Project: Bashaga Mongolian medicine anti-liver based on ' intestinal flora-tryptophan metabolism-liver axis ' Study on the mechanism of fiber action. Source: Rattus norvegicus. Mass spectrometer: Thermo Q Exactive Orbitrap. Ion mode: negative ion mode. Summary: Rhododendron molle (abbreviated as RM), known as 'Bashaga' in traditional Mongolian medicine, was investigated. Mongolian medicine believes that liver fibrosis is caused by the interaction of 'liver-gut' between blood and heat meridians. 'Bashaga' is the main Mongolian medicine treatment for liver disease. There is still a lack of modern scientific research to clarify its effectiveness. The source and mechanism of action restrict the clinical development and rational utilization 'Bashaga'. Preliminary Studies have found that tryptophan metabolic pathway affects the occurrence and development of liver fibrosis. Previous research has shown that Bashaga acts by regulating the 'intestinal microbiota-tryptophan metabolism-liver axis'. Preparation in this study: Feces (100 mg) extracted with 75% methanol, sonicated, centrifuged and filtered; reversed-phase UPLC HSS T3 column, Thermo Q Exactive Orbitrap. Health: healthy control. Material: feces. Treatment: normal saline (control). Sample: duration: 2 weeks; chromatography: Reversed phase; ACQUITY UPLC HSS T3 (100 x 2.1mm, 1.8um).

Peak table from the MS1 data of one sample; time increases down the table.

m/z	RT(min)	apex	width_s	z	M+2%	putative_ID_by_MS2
290.088	2.45	4.6e6	10	1	-
158.045	2.45	2.5e6	8	-	-
191.001	2.45	1.6e6	10	-	-
457.120	2.45	1.2e6	10	1	-
355.125	2.45	1.1e6	8	1	-
167.020	2.45	1.1e6	8	-	-
250.951	2.45	1.0e6	8	-	-
133.050	2.45	9.1e5	10	-	-
257.114	2.45	7.4e5	10	-	-
200.056	2.45	6.7e5	10	-	-
401.130	2.45	4.9e5	8	-	-
619.173	2.45	4.6e5	10	1	-
188.056	2.49	4.1e6	10	1	-
264.018	2.49	1.5e6	10	1	-
198.040	2.49	1.1e6	8	-	-
128.034	2.49	1.1e6	10	-	-
245.114	2.49	1.0e6	10	1	-
320.099	2.49	4.7e5	10	-	-
172.061	2.49	4.6e5	14	-	-
287.982	2.49	4.6e5	6	-	-
154.050	2.49	4.4e5	8	-	-
279.018	2.49	4.4e5	10	-	-
206.996	2.52	7.2e6	10	1	4
292.104	2.52	1.6e6	10	1	-
392.029	2.52	8.1e5	8	-	-
227.067	2.52	6.0e5	10	-	-
173.081	2.52	5.4e5	19	-	-
204.981	2.52	5.4e5	8	-	-
142.050	2.52	5.3e5	10	-	-
230.067	2.52	4.9e5	13	-	-
182.045	2.56	1.6e7	11	1	-
138.055	2.56	4.9e6	8	1	-
117.018	2.56	2.1e6	8	-	-
251.079	2.56	1.8e6	8	-	-
259.130	2.56	7.4e5	8	-	-
364.126	2.56	6.2e5	8	-	-
267.074	2.56	5.9e5	11	-	-	C10H11N4O5-
226.035	2.59	1.3e6	8	-	-
379.107	2.59	5.3e5	11	-	-
214.018	2.59	4.5e5	6	-	-
186.077	2.59	4.5e5	13	-	-
184.061	2.63	4.5e5	11	-	-
377.091	2.66	8.2e5	15	1	-
241.083	2.66	7.8e5	8	-	-
202.072	2.66	6.3e5	23	-	-
131.034	2.70	3.6e6	8	1	-
147.065	2.70	8.8e5	11	-	-
274.094	2.70	7.5e5	11	-	-
246.098	2.70	4.7e5	8	-	-
222.040	2.73	2.5e6	8	-	-
183.029	2.73	1.2e6	11	-	-
232.028	2.73	6.7e5	8	-	-
307.086	2.73	6.1e5	13	1	-
162.019	2.73	4.6e5	11	-	-
281.099	2.73	4.5e5	8	-	-
218.103	2.77	6.1e6	8	1	-
318.029	2.77	7.9e5	8	-	-
233.103	2.77	5.8e5	13	1	-
269.151	2.80	6.8e5	8	1	-
156.066	2.80	6.3e5	8	-	-
189.076	2.80	5.8e5	8	-	-
204.030	2.80	5.4e5	11	-	-
206.045	2.84	6.8e6	11	1	-
160.040	2.84	2.0e6	8	-	-
198.040	2.84	1.7e6	8	-	-
162.055	2.84	9.4e5	6	-	-
361.097	2.84	5.1e5	11	-	-
124.039	2.84	4.6e5	11	-	-
259.130	2.87	5.7e5	11	-	-
229.156	2.87	5.0e5	11	-	-
263.060	2.87	4.9e5	11	-	-
184.061	2.91	2.0e6	9	-	-
115.039	2.91	6.9e5	9	-	-
231.087	2.91	6.4e5	17	1	-
323.161	2.91	5.7e5	9	-	-
278.067	2.95	9.1e5	9	1	-
239.104	2.95	7.1e5	9	-	-
321.101	2.95	4.6e5	21	1	-
181.050	3.02	2.5e6	11	1	-
144.044	3.05	6.7e6	8	-	-
188.035	3.05	5.7e6	8	-	-
137.060	3.05	2.5e6	6	-	-
303.091	3.05	1.1e6	17	1	-
303.145	3.05	7.1e5	19	1	-
291.127	3.05	7.0e5	11	-	-
287.961	3.05	6.8e5	6	-	-
245.139	3.05	6.5e5	21	1	-
271.119	3.05	5.4e5	11	-	-
425.103	3.05	4.7e5	8	-	-
206.045	3.09	1.4e8	8	1	1
162.055	3.09	3.2e7	8	1	-
160.039	3.09	9.4e6	8	1	-
305.971	3.09	6.2e6	8	1	-
117.054	3.09	4.8e6	6	-	-
435.081	3.09	1.7e6	6	-	-
359.081	3.09	1.3e6	11	1	-
413.099	3.09	1.1e6	13	-	-
333.134	3.09	1.1e6	8	1	-
361.095	3.09	9.9e5	11	1	-
319.086	3.09	9.7e5	11	1	-
307.086	3.09	8.8e5	13	-	-
333.101	3.09	6.5e5	8	-	-
305.106	3.09	6.3e5	17	1	-
176.034	3.09	6.0e5	11	-	-
149.027	3.09	5.7e5	8	-	-
281.107	3.09	4.9e5	8	-	-
337.039	3.09	4.6e5	11	-	-
257.103	3.09	4.5e5	25	-	-
259.155	3.12	3.8e6	11	1	-
397.187	3.12	2.0e6	13	-	-
175.060	3.12	1.1e6	11	-	-
309.102	3.12	6.9e5	15	1	-
377.125	3.12	4.8e5	11	-	-
285.171	3.16	1.1e7	8	1	2
379.176	3.16	6.1e5	13	1	-
255.087	3.16	5.9e5	13	-	-
314.107	3.16	4.4e5	8	-	-
331.119	3.19	3.1e6	11	1	-
121.028	3.19	1.7e6	6	-	-
259.119	3.19	1.3e6	17	1	-
115.919	3.19	8.5e5	19	-	-
220.061	3.19	8.4e5	8	-	-
159.065	3.19	8.3e5	8	-	-
165.018	3.23	9.9e6	10	1	-
287.186	3.23	6.8e6	8	-	-
195.066	3.23	2.9e6	8	-	-
635.272	3.23	2.2e6	10	1	-
177.055	3.23	1.0e6	6	-	-
514.325	3.23	9.7e5	8	-	-
133.065	3.23	5.8e5	8	-	-
497.335	3.23	5.0e5	8	-	-
343.086	3.23	4.7e5	19	-	-
243.124	3.26	2.6e7	8	1	1
229.144	3.26	1.4e7	8	1	-
627.409	3.26	1.7e6	8	1	-
375.109	3.26	1.2e6	10	1	-
611.422	3.26	6.0e5	6	-	-
291.102	3.26	5.7e5	8	-	-
343.049	3.26	5.6e5	8	-	-
285.134	3.26	4.6e5	34	-	-
185.027	3.29	8.8e6	8	1	-
144.044	3.29	7.9e6	8	1	-
723.502	3.29	5.6e6	8	1	10
740.493	3.29	4.8e6	8	1	10
361.223	3.29	3.6e6	10	1	-
201.113	3.29	1.5e6	10	1	-
217.108	3.29	1.2e6	21	1	-
713.474	3.29	8.9e5	8	1	35
466.292	3.29	6.5e5	12	-	-
795.433	3.29	5.9e5	8	-	-
215.092	3.29	5.9e5	23	-	-
331.176	3.29	5.2e5	17	-	-
575.320	3.29	5.1e5	8	-	-
261.134	3.29	4.4e5	21	-	-
146.060	3.33	8.0e6	10	1	-
836.586	3.33	4.3e6	8	-	-
853.576	3.33	2.5e6	8	1	13
479.149	3.33	1.1e6	8	1	-
345.099	3.33	7.9e5	29	-	-
838.592	3.33	6.0e5	8	-	-
826.558	3.33	5.7e5	6	1	-
307.122	3.33	5.1e5	10	-	-
231.123	3.33	4.4e5	17	-	-
241.108	3.36	2.2e7	8	1	1
190.050	3.36	1.3e7	10	1	-
227.129	3.36	5.5e6	10	1	-
209.045	3.36	4.7e6	8	1	-
137.023	3.36	2.2e6	8	-	-
257.139	3.36	1.8e6	11	1	-
949.670	3.36	1.7e6	8	1	-
243.160	3.36	1.5e6	11	-	-
369.113	3.36	1.0e6	8	-	-
379.213	3.36	8.9e5	15	1	-
966.660	3.36	7.7e5	8	1	-
363.239	3.36	6.9e5	10	1	-
341.033	3.36	6.6e5	8	-	-
529.339	3.36	6.5e5	25	1	-
181.086	3.36	6.2e5	8	-	-
319.213	3.36	4.6e5	15	-	-
289.075	3.36	4.6e5	13	-	-
301.166	3.40	3.1e7	10	1	1
173.081	3.40	5.1e6	8	1	-
289.166	3.40	2.4e6	10	1	-
159.065	3.40	1.3e6	8	-	-
367.213	3.40	1.1e6	10	1	-
371.128	3.40	1.0e6	8	-	-
381.192	3.40	9.6e5	13	1	-
281.139	3.40	5.9e5	29	-	-
497.312	3.40	5.5e5	21	1	-
287.093	3.40	4.9e5	10	-	-
131.070	3.43	2.2e7	8	1	-
593.334	3.43	4.8e6	8	1	-
299.150	3.43	1.7e6	10	1	-
383.128	3.43	1.7e6	8	-	-
283.155	3.43	1.5e6	10	1	-
401.091	3.43	8.6e5	8	-	-
271.155	3.43	8.6e5	32	1	-
591.319	3.43	5.4e5	8	-	-
327.088	3.47	8.4e6	8	1	-
385.144	3.47	5.5e6	11	1	-
